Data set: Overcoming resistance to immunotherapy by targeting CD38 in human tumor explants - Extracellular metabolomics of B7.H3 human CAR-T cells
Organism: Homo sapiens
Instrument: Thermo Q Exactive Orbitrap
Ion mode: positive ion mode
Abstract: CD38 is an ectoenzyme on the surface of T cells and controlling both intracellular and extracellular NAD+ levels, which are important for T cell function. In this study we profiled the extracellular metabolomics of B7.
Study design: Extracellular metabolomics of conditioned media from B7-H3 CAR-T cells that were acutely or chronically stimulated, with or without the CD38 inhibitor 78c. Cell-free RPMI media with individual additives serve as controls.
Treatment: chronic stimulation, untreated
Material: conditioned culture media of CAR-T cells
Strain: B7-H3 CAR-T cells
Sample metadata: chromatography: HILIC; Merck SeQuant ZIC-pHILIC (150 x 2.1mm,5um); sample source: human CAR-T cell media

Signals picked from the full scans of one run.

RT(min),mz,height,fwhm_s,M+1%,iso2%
17.78,895.785,1.7e6,18,-,-
17.78,234.908,1.5e6,34,-,-
17.78,623.829,1.4e6,24,-,-
17.78,740.785,1.3e6,15,-,-
17.78,643.839,1.2e6,14,-,-
17.78,866.726,1.0e6,18,-,-
17.78,358.918,1.0e6,33,-,-
17.78,842.803,9.5e5,22,-,-
17.78,340.865,9.3e5,26,-,-
17.78,674.838,8.2e5,23,-,-
17.78,862.811,7.9e5,21,-,-
17.78,784.737,6.1e5,23,-,-
17.78,823.295,5.9e5,25,-,-
17.78,656.833,5.8e5,28,-,-
17.78,762.765,5.2e5,25,-,-
17.78,730.294,5.2e5,14,-,-
17.78,446.814,5.2e5,14,-,-
17.78,616.815,5.0e5,21,-,-
17.78,248.931,5.0e5,29,-,-
17.78,976.666,4.8e5,16,-,-
17.78,728.322,4.5e5,21,-,-
17.78,784.779,4.5e5,29,-,-
17.78,72.758,4.0e5,28,-,-
17.78,142.967,3.9e5,8,-,-
17.78,979.766,3.8e5,13,-,-
17.78,82.089,3.5e5,21,-,-
17.80,778.830,2.0e6,24,-,-
17.80,758.820,1.1e6,21,-,-
17.80,848.720,8.8e5,23,-,-
17.80,359.896,8.2e5,8,-,-
17.80,946.794,7.1e5,16,-,-
17.80,340.899,6.0e5,22,-,-
17.80,638.797,5.4e5,23,-,-
17.80,739.313,4.6e5,13,-,-
17.80,689.774,4.3e5,13,-,-
17.80,477.847,4.2e5,18,-,-
17.81,234.905,2.0e6,31,-,-
17.81,274.894,1.7e6,32,-,-
17.81,954.686,1.3e6,25,-,-
17.81,234.928,1.2e6,25,-,-
17.81,625.788,9.8e5,9,-,-
17.81,380.849,7.1e5,24,-,-
17.81,504.850,6.1e5,24,-,-
17.81,918.269,4.9e5,20,-,-
17.81,803.787,4.7e5,13,-,-
17.81,497.856,4.4e5,24,-,-
17.81,854.294,4.2e5,25,-,-
17.81,708.313,3.9e5,14,-,-
17.81,613.339,3.7e5,18,-,-
17.81,274.789,3.4e5,34,-,-
17.83,128.916,1.3e6,8,-,-
17.83,615.814,9.0e5,24,-,-
17.83,128.971,8.7e5,17,-,-
17.83,877.748,7.2e5,16,-,-
17.83,593.806,7.1e5,29,-,-
17.83,926.786,6.8e5,9,-,-
17.83,357.909,5.5e5,25,-,-
17.83,413.266,4.4e5,19,-,-
17.83,360.897,4.2e5,29,-,-
17.83,528.888,4.1e5,29,-,-
17.83,423.880,3.6e5,25,-,-
17.85,550.839,9.7e5,22,-,-
17.85,128.965,5.6e5,28,-,-
17.85,532.834,5.1e5,23,-,-
17.85,209.973,3.5e5,32,-,-
17.87,319.903,1.3e6,30,-,-
17.89,128.993,1.5e6,11,-,-
17.89,234.902,6.9e5,24,-,-
17.89,274.890,6.5e5,7,-,-
17.89,969.778,4.2e5,18,-,-
17.89,802.817,3.6e5,14,-,-
17.91,180.964,3.9e5,25,-,-
17.91,315.906,3.5e5,7,-,-
17.95,128.991,9.4e5,15,-,-
17.97,788.788,4.6e5,8,-,-
17.99,630.785,1.5e6,9,-,-
17.99,798.749,7.9e5,8,-,-
17.99,128.994,7.6e5,8,-,-
17.99,838.767,6.7e5,10,-,-
17.99,820.732,6.3e5,9,-,-
17.99,776.767,6.2e5,8,-,-
17.99,900.767,4.9e5,11,-,-
17.99,714.740,4.6e5,8,-,-
18.01,524.821,2.7e6,9,-,-
18.01,128.949,2.2e6,8,-,-
18.01,546.803,1.7e6,11,-,-
18.01,608.777,1.7e6,9,-,-
18.01,692.785,1.5e6,10,-,-
18.01,652.767,1.4e6,9,-,-
18.01,714.767,1.3e6,9,-,-
18.01,674.748,1.3e6,8,-,-
18.01,736.749,8.7e5,9,-,-
18.01,922.751,5.5e5,9,-,-
18.01,780.713,5.2e5,8,-,-
18.01,758.730,4.8e5,10,-,-
18.02,440.839,3.4e6,11,-,-
18.02,502.839,2.5e6,10,-,-
18.02,608.803,1.9e6,11,-,-
18.02,586.822,1.9e6,9,-,-
18.02,480.857,1.7e6,13,11,12
18.02,670.804,1.6e6,10,12,-
18.02,330.877,1.5e6,11,-,-
18.02,648.822,1.4e6,9,-,-
18.02,542.858,1.4e6,10,-,-
18.02,564.840,1.3e6,10,-,-
18.02,374.866,1.2e6,10,-,-
18.02,754.785,1.1e6,8,-,-
18.02,732.804,1.1e6,10,-,-
18.02,436.841,1.0e6,10,-,-
18.02,816.786,6.6e5,13,-,-
18.02,690.722,6.2e5,8,-,-
18.02,710.822,4.6e5,9,-,-
18.02,140.972,3.7e5,26,-,-
18.04,224.913,3.0e6,14,-,-
18.04,268.902,2.5e6,13,-,-
18.04,312.892,1.6e6,11,-,-
18.04,146.932,1.1e6,7,-,-
18.04,144.933,1.1e6,16,-,-
18.04,228.910,8.9e5,14,-,-
18.04,730.741,8.0e5,8,-,-
18.04,708.759,7.6e5,9,-,-
18.04,624.750,6.0e5,10,-,-
18.04,752.723,4.5e5,8,-,-
18.04,832.760,4.3e5,8,-,-
18.04,626.839,4.3e5,8,-,-
18.04,836.705,4.1e5,8,-,-
18.04,796.687,3.9e5,7,-,-
18.04,128.937,3.8e5,8,-,-
18.06,518.787,2.2e6,9,-,-
18.06,584.759,1.9e6,9,-,-
18.06,456.813,1.7e6,10,-,-
18.06,540.795,1.1e6,11,-,-
18.06,624.776,8.8e5,10,-,-
18.06,686.777,8.8e5,10,-,-
18.06,562.777,8.7e5,11,-,-
18.06,646.759,8.6e5,9,-,-
18.06,748.777,7.4e5,7,-,-
18.06,668.741,7.3e5,10,-,-
18.06,664.795,6.8e5,11,-,-
18.06,480.793,5.7e5,10,-,-
18.06,770.759,4.8e5,9,-,-
18.06,746.716,4.7e5,9,-,-
18.06,854.741,4.5e5,7,-,-
18.06,138.920,3.6e5,15,-,-
18.08,434.830,2.2e6,12,-,-
18.08,518.813,1.2e6,10,-,-
18.08,496.831,1.1e6,12,-,-
18.08,602.796,7.5e5,10,-,-
18.08,724.733,4.2e5,12,-,-
18.08,618.769,4.1e5,14,-,-
18.08,520.785,3.8e5,8,-,-
18.08,684.714,3.5e5,9,-,-
18.10,350.848,2.7e6,13,6,15
18.10,600.733,1.0e6,10,-,-
18.10,558.831,9.1e5,12,-,-
18.10,534.761,8.6e5,12,-,-
18.10,580.814,6.9e5,12,-,-
18.10,578.751,6.2e5,10,-,-
18.10,702.751,6.2e5,9,-,-
18.10,640.750,5.7e5,10,-,-
18.10,662.733,5.6e5,10,-,-
18.10,346.851,4.8e5,12,-,-
18.10,680.769,4.0e5,9,-,-
18.12,472.787,8.6e5,13,-,-
18.12,144.935,8.4e5,10,-,-
18.12,328.866,7.8e5,15,-,-
18.12,144.936,3.7e5,7,-,-
18.12,764.751,3.6e5,6,-,-
18.12,160.894,3.4e5,9,-,-
18.14,118.086,2.1e6,15,-,-
18.14,145.931,1.6e6,15,-,-
18.14,144.922,1.0e6,13,-,-
18.14,616.706,4.8e5,8,-,-
18.16,388.804,3.6e6,13,5,21
18.16,428.797,2.8e6,13,-,-
18.16,494.769,2.0e6,12,7,22
18.16,450.805,1.1e6,13,-,-
18.16,510.743,9.3e5,13,-,-
18.16,144.923,9.3e5,9,-,-
18.16,284.876,8.0e5,14,-,-
18.16,80.954,7.8e5,21,-,-
18.16,430.795,6.9e5,12,-,-
18.16,240.886,6.5e5,14,-,-
18.16,512.806,6.2e5,14,-,-
18.16,534.786,5.3e5,13,-,-
18.16,556.769,5.2e5,12,-,-
18.16,596.788,5.0e5,12,-,-
18.16,574.805,4.4e5,16,-,-
18.16,244.884,4.0e5,17,-,-
18.18,404.778,1.3e6,14,-,-
18.18,366.822,1.2e6,14,-,-
18.18,444.771,1.1e6,10,-,-
18.18,488.761,5.4e5,10,-,-
18.18,428.821,4.2e5,12,-,-
18.18,344.840,4.0e5,13,-,-
18.18,550.736,3.9e5,13,-,-
18.20,96.928,1.0e6,19,-,-
18.22,118.086,3.0e6,5,-,-
18.22,382.796,6.3e5,15,-,-
18.22,466.779,4.7e5,13,-,-
